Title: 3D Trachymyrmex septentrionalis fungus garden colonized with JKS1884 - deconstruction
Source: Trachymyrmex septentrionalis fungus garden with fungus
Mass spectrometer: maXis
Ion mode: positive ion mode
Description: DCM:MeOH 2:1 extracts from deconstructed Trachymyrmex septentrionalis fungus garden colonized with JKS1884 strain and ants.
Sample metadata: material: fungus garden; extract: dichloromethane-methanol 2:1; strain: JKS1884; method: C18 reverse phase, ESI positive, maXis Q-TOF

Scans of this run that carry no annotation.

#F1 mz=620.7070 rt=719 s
(282.3153,1)
(283.3160,1)
(284.3274,3)
(300.2942,1)
(300.3246,3)
(301.3270,1)
(312.3636,1)
(331.9599,1)
(339.3760,1)
(340.3982,2)
(351.9553,1)
(393.9671,1)
(413.9727,1)
(415.9695,2)
(455.9818,2)
(475.9976,2)
(477.9945,2)
(540.0009,7)
(557.9969,2)
(604.6279,1)
(618.6907,4)
(620.7060,100)

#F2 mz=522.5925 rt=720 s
(237.8841,3)
(239.2333,3)
(242.2855,3)
(268.3038,9)
(269.3056,3)
(272.2959,2)
(282.3145,11)
(284.3325,3)
(286.3166,3)
(287.3214,2)
(296.3301,6)
(297.3394,3)
(300.3260,4)
(310.3479,2)
(328.3501,11)
(356.3952,6)
(357.3981,3)
(370.3984,6)
(441.7921,2)
(506.5487,3)
(520.5805,6)
(522.5963,100)

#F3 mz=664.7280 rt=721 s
(183.0842,5)
(221.1557,6)
(240.2778,6)
(265.1531,8)
(270.2985,5)
(283.3322,6)
(290.9582,5)
(300.3295,31)
(301.3281,11)
(311.2848,6)
(323.3308,11)
(356.3938,11)
(357.3428,6)
(368.3270,6)
(495.2689,6)
(590.6550,5)
(597.2759,8)
(661.4818,6)
(661.6928,8)
(662.6099,14)
(662.7187,100)
(664.7362,40)

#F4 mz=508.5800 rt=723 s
(256.2997,2)
(284.3314,3)
(338.3768,2)
(339.3821,1)
(356.3873,34)
(357.3894,6)
(508.5790,100)

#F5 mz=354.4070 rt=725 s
(119.0109,5)
(295.1274,4)
(338.3759,8)
(354.4094,100)

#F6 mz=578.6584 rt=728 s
(109.1043,3)
(135.1188,3)
(202.2187,3)
(268.2702,4)
(270.3163,3)
(271.3153,5)
(272.3102,3)
(295.2869,4)
(296.2950,6)
(300.2544,3)
(300.3260,53)
(301.3215,3)
(324.3573,5)
(328.3572,6)
(329.0620,3)
(340.3885,3)
(352.3867,3)
(426.4559,4)
(437.1877,6)
(463.2592,3)
(576.6486,14)
(578.6547,100)

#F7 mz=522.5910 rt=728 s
(174.0368,2)
(179.1896,3)
(184.8851,4)
(207.2117,3)
(217.1088,3)
(268.2990,11)
(270.3155,7)
(282.3109,10)
(284.3284,9)
(285.3382,3)
(290.9221,3)
(295.1533,2)
(296.3252,3)
(300.3278,5)
(328.3549,15)
(338.3763,4)
(356.3977,2)
(418.4381,3)
(437.2046,3)
(496.8311,3)
(520.5789,10)
(522.5929,100)

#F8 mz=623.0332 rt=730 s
(289.9453,5)
(290.9227,6)
(331.9527,13)
(333.9459,5)
(349.9650,5)
(351.9571,12)
(353.9549,7)
(354.9359,5)
(373.9612,7)
(393.9692,27)
(395.9658,6)
(411.9859,5)
(413.9778,15)
(415.9717,18)
(455.9850,20)
(475.9947,23)
(477.9897,33)
(540.0063,98)
(541.0065,15)
(558.0184,27)
(620.7040,82)
(623.0312,100)

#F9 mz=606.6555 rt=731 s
(104.1063,5)
(105.0714,2)
(124.9847,2)
(152.0853,4)
(184.0449,3)
(185.0784,2)
(200.0486,3)
(200.9469,5)
(207.0319,3)
(267.2697,10)
(282.1467,3)
(285.8311,3)
(296.3311,10)
(300.3242,3)
(323.3291,8)
(324.3298,2)
(326.3750,3)
(351.8844,3)
(393.1511,2)
(561.3058,4)
(604.6750,6)
(606.6537,100)

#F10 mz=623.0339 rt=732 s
(269.9363,6)
(287.9454,5)
(289.9425,7)
(329.9637,8)
(331.9532,16)
(333.9472,9)
(351.9571,10)
(373.9631,9)
(393.9721,31)
(413.9721,20)
(415.9734,18)
(455.9851,21)
(457.9879,7)
(475.9923,32)
(477.9911,46)
(478.9873,7)
(540.0065,96)
(541.0084,15)
(558.0167,39)
(559.0228,5)
(620.7080,54)
(623.0324,100)

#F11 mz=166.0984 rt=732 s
(103.0426,3)
(107.0623,10)
(120.0775,2)
(122.0657,2)
(122.0956,2)
(123.0956,3)
(124.0881,100)
(125.0931,13)
(135.0970,4)
(148.0921,4)
(166.0981,4)

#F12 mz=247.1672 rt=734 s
(107.0606,7)
(124.0882,100)
(125.0917,8)
(148.0880,32)
(149.0894,2)
(165.1144,10)
(189.1132,3)

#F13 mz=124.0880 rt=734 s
(106.0680,6)
(107.0067,4)
(107.0617,42)
(108.0657,3)
(122.0885,6)
(124.0875,100)

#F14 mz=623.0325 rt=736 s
(204.9704,6)
(216.9247,7)
(226.9475,7)
(269.9345,6)
(289.9418,11)
(290.9251,7)
(291.9390,7)
(331.9563,11)
(349.9638,7)
(351.9617,12)
(353.9516,7)
(393.9711,35)
(413.9784,16)
(415.9669,13)
(455.9844,18)
(475.9950,31)
(477.9896,31)
(540.0048,95)
(541.0108,13)
(558.0189,36)
(620.7087,9)
(623.0316,100)

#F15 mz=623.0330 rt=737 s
(216.9236,6)
(226.9567,8)
(269.9401,6)
(289.9478,6)
(329.9565,6)
(331.9531,13)
(333.9531,5)
(351.9592,8)
(353.9582,8)
(373.9675,7)
(393.9712,28)
(413.9778,19)
(415.9730,11)
(455.9877,25)
(457.9803,8)
(475.9933,29)
(477.9882,42)
(540.0065,100)
(541.0048,13)
(558.0150,35)
(620.7084,9)
(623.0316,88)

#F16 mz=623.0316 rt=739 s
(287.9471,4)
(289.9445,7)
(290.9255,5)
(311.9484,6)
(331.9527,11)
(351.9567,4)
(353.9509,6)
(393.9713,19)
(413.9756,13)
(415.9735,7)
(455.9892,17)
(457.9870,9)
(475.9935,26)
(477.9910,38)
(478.9854,5)
(494.0017,5)
(540.0051,97)
(541.0103,9)
(558.0165,27)
(559.0261,6)
(620.7049,7)
(623.0314,100)

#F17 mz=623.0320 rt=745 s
(287.9472,5)
(289.9435,6)
(290.9283,4)
(291.9352,4)
(329.9576,4)
(331.9546,11)
(351.9605,9)
(353.9545,4)
(373.9615,4)
(393.9707,19)
(413.9764,13)
(415.9716,16)
(455.9868,18)
(457.9832,5)
(475.9934,20)
(477.9896,37)
(478.9850,5)
(540.0065,94)
(541.0094,12)
(558.0162,29)
(559.0200,4)
(623.0326,100)

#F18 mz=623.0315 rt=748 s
(289.9434,6)
(290.9267,5)
(331.9535,11)
(333.9475,4)
(351.9603,9)
(353.9554,4)
(373.9653,5)
(391.9742,4)
(393.9697,21)
(395.9677,5)
(413.9776,14)
(415.9720,15)
(455.9868,20)
(457.9829,7)
(475.9935,26)
(477.9888,38)
(478.9866,4)
(540.0063,100)
(541.0085,11)
(558.0165,31)
(559.0194,5)
(623.0316,82)

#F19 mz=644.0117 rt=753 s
(115.0342,6)
(183.0461,7)
(188.9230,8)
(189.0222,5)
(205.8927,5)
(248.8990,6)
(250.9425,14)
(256.9155,9)
(266.9132,8)
(284.9174,6)
(314.8756,6)
(345.7473,6)
(403.1656,9)
(420.9875,6)
(435.0930,6)
(486.7308,7)
(602.0009,7)
(602.0412,9)
(622.0275,20)
(625.2117,6)
(632.6439,5)
(644.0098,100)

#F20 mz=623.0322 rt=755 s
(269.9368,4)
(287.9468,4)
(289.9434,7)
(290.9268,5)
(329.9584,4)
(331.9529,12)
(333.9468,4)
(351.9604,10)
(352.9442,4)
(353.9539,5)
(393.9705,22)
(413.9762,15)
(415.9729,14)
(455.9867,21)
(457.9818,7)
(475.9939,23)
(477.9882,40)
(478.9864,4)
(540.0057,100)
(541.0081,13)
(558.0164,34)
(623.0323,87)

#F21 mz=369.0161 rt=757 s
(118.9818,59)
(120.9769,60)
(124.0860,100)
(138.9884,100)
(156.9995,65)
(170.9342,65)
(172.9526,64)
(178.9662,61)
(207.0141,63)
(214.9196,66)
(282.3194,65)
(300.9880,63)
(313.3580,68)
(329.8228,58)
(353.9624,83)

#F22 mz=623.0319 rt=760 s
(287.9478,4)
(289.9443,8)
(290.9280,5)
(329.9586,4)
(331.9533,13)
(333.9495,5)
(351.9592,8)
(353.9557,5)
(373.9625,4)
(393.9693,26)
(413.9769,15)
(415.9717,15)
(455.9867,22)
(457.9830,6)
(475.9928,25)
(477.9888,45)
(478.9884,4)
(540.0047,100)
(541.0101,11)
(558.0171,34)
(559.0165,5)
(623.0316,92)

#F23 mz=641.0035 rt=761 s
(210.9829,8)
(250.9727,8)
(282.8803,8)
(328.9952,8)
(382.7355,7)
(464.7336,8)
(471.7256,11)
(509.8487,9)
(519.9951,13)
(539.9921,9)
(566.3442,8)
(576.0074,7)
(578.9049,7)
(598.7004,9)
(602.0223,100)
(603.0334,17)
(604.0246,9)
(606.5800,9)
(612.1138,8)
(621.7088,8)
(622.0302,27)
(641.0073,19)

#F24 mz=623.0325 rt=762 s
(269.9371,5)
(287.9485,5)
(289.9428,6)
(291.9376,4)
(329.9574,5)
(331.9535,13)
(351.9593,8)
(353.9572,5)
(373.9656,5)
(393.9703,24)
(413.9756,17)
(415.9713,11)
(455.9875,19)
(457.9837,6)
(475.9941,24)
(477.9890,41)
(478.9884,5)
(540.0058,100)
(541.0073,10)
(558.0157,34)
(559.0183,4)
(623.0322,85)

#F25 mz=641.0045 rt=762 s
(194.9507,12)
(222.0326,8)
(262.9757,8)
(284.9291,8)
(394.8675,9)
(401.2723,8)
(407.2843,9)
(446.7488,9)
(455.9912,15)
(475.3351,12)
(527.3047,10)
(538.0092,11)
(538.0430,11)
(555.0239,9)
(558.0151,9)
(582.0170,31)
(602.0201,100)
(602.9172,9)
(603.0346,16)
(621.9399,9)
(622.0350,12)
(641.0059,25)

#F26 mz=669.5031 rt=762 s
(250.9397,3)
(284.9203,3)
(303.8575,3)
(369.0100,3)
(459.9847,3)
(466.8315,3)
(503.3676,3)
(526.7361,3)
(540.0015,8)
(541.0172,4)
(545.2730,3)
(552.2407,3)
(555.7838,4)
(582.0195,4)
(583.1355,3)
(602.0228,21)
(602.9523,3)
(622.0286,100)
(622.1884,3)
(623.0361,12)
(624.0128,4)
(660.0059,3)

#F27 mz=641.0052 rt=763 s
(187.9931,6)
(266.9137,6)
(315.8876,6)
(321.9978,6)
(366.8845,7)
(501.2049,5)
(514.8625,7)
(517.9913,11)
(520.0251,6)
(523.7959,5)
(531.2374,8)
(533.4064,6)
(540.0038,8)
(545.1241,6)
(557.8967,5)
(582.0074,9)
(583.0002,6)
(584.0281,5)
(602.0230,100)
(603.0305,11)
(622.0357,16)
(641.0067,16)

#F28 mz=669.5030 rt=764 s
(361.0220,4)
(409.7788,5)
(430.0928,3)
(443.1699,6)
(478.0009,4)
(519.9896,8)
(540.0009,15)
(559.1943,4)
(582.0190,5)
(594.2001,3)
(602.0223,25)
(603.0413,4)
(605.7133,4)
(622.0301,100)
(623.0314,28)
(624.0342,8)
(625.0728,4)
(640.9938,7)
(643.2873,4)
(648.9869,6)
(649.9642,4)
(650.0108,4)

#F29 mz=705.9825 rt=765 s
(227.9167,6)
(290.9356,6)
(296.9286,5)
(335.1643,6)
(338.8385,6)
(430.7993,5)
(449.3527,8)
(468.2293,6)
(475.9863,6)
(537.1694,6)
(555.9141,7)
(566.0999,5)
(586.1524,5)
(601.9812,10)
(602.0246,19)
(622.0267,29)
(623.0306,8)
(641.0428,5)
(644.0118,100)
(645.0042,11)
(646.0360,6)
(705.9763,31)

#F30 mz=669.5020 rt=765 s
(135.0838,3)
(268.9327,3)
(317.0026,4)
(410.7762,3)
(489.1293,3)
(504.7089,3)
(530.1355,3)
(537.9816,4)
(540.0071,7)
(570.4528,3)
(582.0240,4)
(582.3240,3)
(582.7355,3)
(593.3041,3)
(602.0193,17)
(602.2218,4)
(622.0261,100)
(623.0321,26)
(624.0349,4)
(627.9706,4)
(638.9841,8)
(641.0121,5)

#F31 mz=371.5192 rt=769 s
(118.9823,32)
(156.9967,33)
(186.9663,30)
(245.9360,40)
(247.9364,73)
(265.9417,32)
(269.9411,29)
(271.9327,47)
(285.9495,47)
(287.9490,38)
(300.9764,31)
(309.9593,27)
(311.9391,35)
(313.9488,40)
(331.9537,36)
(332.9422,29)
(351.9600,31)
(355.9594,100)

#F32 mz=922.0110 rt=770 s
(220.0495,8)
(252.8698,8)
(491.7765,7)
(564.8385,5)
(582.4882,7)
(612.9924,5)
(621.4783,6)
(622.0395,29)
(705.9729,9)
(805.6548,8)
(922.0100,100)

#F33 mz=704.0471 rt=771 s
(166.0278,5)
(221.9870,5)
(224.9352,5)
(463.2497,6)
(495.8910,6)
(508.7361,6)
(515.7695,7)
(537.7307,6)
(539.9982,10)
(555.9359,7)
(562.0193,9)
(562.0613,7)
(582.0125,17)
(589.0156,6)
(601.9766,7)
(602.0184,22)
(612.6942,6)
(622.0267,31)
(637.6550,5)
(644.0071,100)
(645.0164,9)
(685.9817,9)

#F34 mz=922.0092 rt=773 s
(219.0215,5)
(295.9059,7)
(303.1457,7)
(398.9442,6)
(414.8314,6)
(507.3959,7)
(512.8281,8)
(598.8096,6)
(622.0356,22)
(643.9818,6)
(676.9903,6)
(696.1500,6)
(705.9909,12)
(723.3011,9)
(922.0121,100)

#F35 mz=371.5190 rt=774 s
(138.0386,67)
(228.9498,66)
(247.9268,93)
(259.9718,79)
(265.9430,100)
(306.9903,68)
(307.9935,95)
(335.1783,94)
(352.9343,63)
(360.2695,64)

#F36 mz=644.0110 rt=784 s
(145.0226,9)
(206.9660,14)
(248.9782,10)
(291.9601,8)
(294.1832,7)
(332.9379,7)
(344.1509,7)
(393.9928,8)
(435.9762,11)
(438.0708,7)
(476.9626,7)
(518.0060,13)
(537.9974,7)
(540.0004,7)
(542.0273,7)
(581.9937,8)
(602.0213,83)
(603.0188,31)
(617.9688,7)
(619.9693,7)
(639.9733,7)
(644.0183,100)

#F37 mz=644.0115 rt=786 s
(168.0040,6)
(250.0160,6)
(287.9406,7)
(290.9044,6)
(339.1702,6)
(431.7479,6)
(453.9887,8)
(455.9847,7)
(477.9877,16)
(518.0002,12)
(540.0095,9)
(562.0163,9)
(564.0103,7)
(582.0250,29)
(602.0247,100)
(603.0229,19)
(622.0385,12)
(639.9780,10)
(640.0190,7)
(641.0193,10)
(641.9987,6)
(644.0073,81)

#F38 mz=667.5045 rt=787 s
(295.0061,6)
(371.9800,7)
(373.9550,6)
(440.2004,6)
(486.0016,6)
(539.9990,10)
(542.0160,7)
(545.9268,5)
(582.0310,7)
(602.0189,30)
(622.0286,100)
(623.0405,20)

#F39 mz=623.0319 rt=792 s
(269.9366,5)
(287.9469,4)
(289.9432,8)
(290.9272,5)
(331.9536,13)
(349.9636,4)
(351.9587,10)
(353.9540,5)
(373.9633,4)
(393.9689,23)
(395.9637,5)
(413.9765,17)
(415.9716,15)
(455.9865,22)
(457.9828,6)
(475.9931,23)
(477.9895,41)
(478.9827,4)
(540.0058,100)
(541.0082,13)
(558.0165,36)
(623.0320,96)

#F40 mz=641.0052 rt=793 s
(290.0131,5)
(310.9912,4)
(320.9050,4)
(320.9319,7)
(373.9608,4)
(398.9917,5)
(450.0600,6)
(489.8714,5)
(538.0315,4)
(541.8751,4)
(548.1425,4)
(581.6214,5)
(582.0164,9)
(583.0021,5)
(602.0225,100)
(603.0282,17)
(622.0145,6)
(630.0911,5)
(637.9717,6)

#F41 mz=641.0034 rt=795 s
(135.9966,4)
(346.1668,6)
(373.9606,4)
(456.0092,5)
(495.7901,4)
(520.0007,4)
(540.0123,7)
(562.0176,4)
(582.0275,7)
(602.0233,100)
(603.0250,13)
(604.0244,9)
(622.0331,6)
(641.0033,18)

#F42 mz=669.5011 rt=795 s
(425.3329,4)
(476.8511,4)
(477.9800,5)
(540.0026,12)
(601.8898,5)
(602.0255,17)
(603.0331,5)
(622.0283,100)
(623.0332,19)
(624.0472,7)
(648.9936,5)
(659.9815,5)

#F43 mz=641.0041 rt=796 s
(227.9943,6)
(333.9596,5)
(337.2074,5)
(436.9796,5)
(449.7579,6)
(477.9863,6)
(540.7545,5)
(542.0010,6)
(582.0140,5)
(601.9459,9)
(602.0204,100)
(603.0272,30)
(617.9641,5)
(625.7071,5)
(640.9951,14)

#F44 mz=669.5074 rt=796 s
(519.9916,5)
(540.0064,6)
(602.0245,24)
(603.0375,7)
(622.0251,100)
(623.0376,11)
(627.7723,5)
(634.9143,5)
(648.4990,5)
(648.9924,7)

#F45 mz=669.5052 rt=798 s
(318.9463,5)
(337.1982,7)
(508.8676,6)
(540.0082,19)
(558.0178,6)
(582.0236,9)
(582.9824,5)
(584.0242,6)
(602.0141,29)
(603.0188,18)
(622.0322,100)
(622.9447,7)
(623.0460,18)
(641.5057,6)
(649.9813,5)
(658.0034,6)

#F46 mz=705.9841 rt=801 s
(152.9807,5)
(291.9325,5)
(380.8705,5)
(393.9658,4)
(413.9534,6)
(456.8899,6)
(472.8024,5)
(517.9977,11)
(520.0139,6)
(538.0219,7)
(582.0186,11)
(602.0266,35)
(603.0273,7)
(617.9777,5)
(644.0090,100)
(644.8961,5)
(645.0098,15)
(680.9908,4)
(685.9832,7)
(705.9856,52)

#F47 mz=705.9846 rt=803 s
(344.1424,5)
(443.9041,6)
(487.8743,5)
(540.0056,10)
(562.0110,7)
(573.9814,6)
(581.9980,14)
(602.0222,63)
(603.0150,6)
(622.0308,13)
(634.9919,6)
(644.0105,100)
(645.0233,13)
(658.0091,11)
(685.9675,8)
(705.9749,35)

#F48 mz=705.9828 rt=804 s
(496.5285,5)
(513.9453,5)
(520.0096,5)
(582.0267,6)
(583.9990,5)
(599.9902,6)
(602.0273,54)
(603.0347,5)
(620.9686,6)
(622.0405,7)
(623.0309,5)
(644.0154,100)
(645.0206,24)
(646.0092,7)
(657.9804,6)
(684.9672,7)
(685.9659,11)
(686.3446,5)
(705.9819,50)

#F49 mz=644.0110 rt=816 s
(124.0011,6)
(175.0150,6)
(184.9679,5)
(209.9028,5)
(230.8950,6)
(278.9014,5)
(288.9249,5)
(332.9435,6)
(386.9444,7)
(518.0043,16)
(538.0104,14)
(540.0012,11)
(562.0031,10)
(579.9415,6)
(582.0119,7)
(602.0247,100)
(603.0303,17)
(617.9482,6)
(622.9859,5)
(637.9702,12)
(639.9982,7)
(644.0159,73)

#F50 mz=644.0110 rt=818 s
(122.9940,7)
(147.9633,8)
(187.0769,7)
(210.8750,6)
(229.9475,6)
(309.9532,7)
(371.9726,7)
(381.0735,7)
(413.9802,6)
(416.8472,8)
(455.9643,7)
(455.9962,14)
(468.0475,6)
(518.0004,22)
(538.0021,9)
(562.0096,12)
(582.0192,12)
(602.0227,100)
(603.0145,13)
(639.9384,8)
(639.9779,7)
(644.0095,93)

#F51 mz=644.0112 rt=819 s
(127.9920,6)
(232.9206,5)
(288.9352,6)
(290.9785,5)
(329.9691,6)
(373.9595,6)
(436.0393,6)
(518.0024,6)
(518.0330,9)
(538.0098,13)
(545.0166,6)
(562.0153,9)
(576.7817,6)
(582.0181,7)
(583.0177,7)
(602.0249,74)
(602.2168,6)
(602.8188,7)
(617.9576,5)
(619.9521,5)
(639.9763,6)
(644.0143,100)

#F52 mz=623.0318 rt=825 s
(269.9372,4)
(287.9467,5)
(289.9434,6)
(329.9573,5)
(331.9543,13)
(351.9586,10)
(353.9548,4)
(373.9639,4)
(393.9699,24)
(395.9655,4)
(413.9767,15)
(415.9722,15)
(455.9869,20)
(457.9823,6)
(475.9941,23)
(477.9903,40)
(478.9868,6)
(540.0056,100)
(541.0075,12)
(558.0171,36)
(559.0198,4)
(623.0320,94)

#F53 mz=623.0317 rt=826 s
(125.9925,4)
(269.9371,5)
(287.9466,4)
(289.9431,7)
(290.9261,4)
(329.9578,5)
(331.9542,13)
(351.9601,8)
(353.9543,4)
(373.9631,4)
(393.9705,20)
(413.9762,15)
(415.9735,14)
(455.9874,21)
(457.9841,6)
(475.9938,23)
(477.9890,42)
(478.9895,5)
(540.0058,100)
(541.0095,11)
(558.0165,34)
(623.0317,96)

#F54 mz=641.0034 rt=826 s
(207.0290,4)
(233.0098,4)
(250.0389,4)
(266.9242,3)
(337.2204,4)
(393.9802,3)
(477.9854,5)
(540.0020,3)
(541.0015,6)
(542.0027,3)
(568.7522,4)
(582.0126,9)
(593.9265,4)
(601.0418,6)
(602.0223,100)
(602.9291,4)
(603.0302,13)
(641.0044,14)

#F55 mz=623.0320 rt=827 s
(269.9380,4)
(287.9473,5)
(289.9436,7)
(290.9253,4)
(291.9387,4)
(331.9532,12)
(333.9500,4)
(351.9601,10)
(353.9548,4)
(393.9709,22)
(413.9763,15)
(415.9724,14)
(455.9865,20)
(457.9842,7)
(475.9942,26)
(477.9893,40)
(478.9877,5)
(540.0063,99)
(541.0092,12)
(558.0172,37)
(559.0183,6)
(623.0327,100)

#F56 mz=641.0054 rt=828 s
(95.0863,3)
(186.9637,3)
(295.2078,5)
(326.8224,3)
(518.0032,6)
(540.0002,6)
(582.0129,12)
(602.0252,100)
(603.0276,15)
(604.0338,5)
(623.0413,4)
(630.9884,3)
(637.9825,3)
(641.0117,11)

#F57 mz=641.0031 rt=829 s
(229.9115,4)
(247.9929,4)
(252.9665,5)
(290.0031,4)
(366.9991,4)
(415.9692,5)
(432.9632,4)
(455.9969,4)
(495.9924,4)
(518.0060,6)
(539.9814,4)
(540.0195,5)
(562.0201,6)
(582.0205,9)
(602.0246,100)
(603.0425,9)

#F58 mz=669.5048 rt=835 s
(290.9565,5)
(332.2104,5)
(339.2170,6)
(540.0037,7)
(582.0069,6)
(602.0193,16)
(603.0355,5)
(621.9542,6)
(622.0292,100)
(623.0358,16)
(640.9909,6)
(641.5079,5)
(642.7836,5)

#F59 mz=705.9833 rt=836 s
(140.0016,5)
(151.0359,5)
(161.0657,5)
(181.0320,5)
(305.9579,7)
(331.1996,5)
(518.0031,8)
(542.5255,5)
(582.0211,8)
(589.7805,5)
(601.9763,5)
(602.0275,38)
(603.0229,8)
(621.8994,5)
(622.0347,8)
(643.9319,5)
(644.0104,100)
(645.0211,23)
(657.9442,5)
(685.9566,5)
(685.9950,5)
(705.9841,47)

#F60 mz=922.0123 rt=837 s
(301.1480,6)
(539.7920,5)
(589.4127,5)
(591.2481,7)
(622.0389,20)
(722.6538,5)
(922.0138,100)
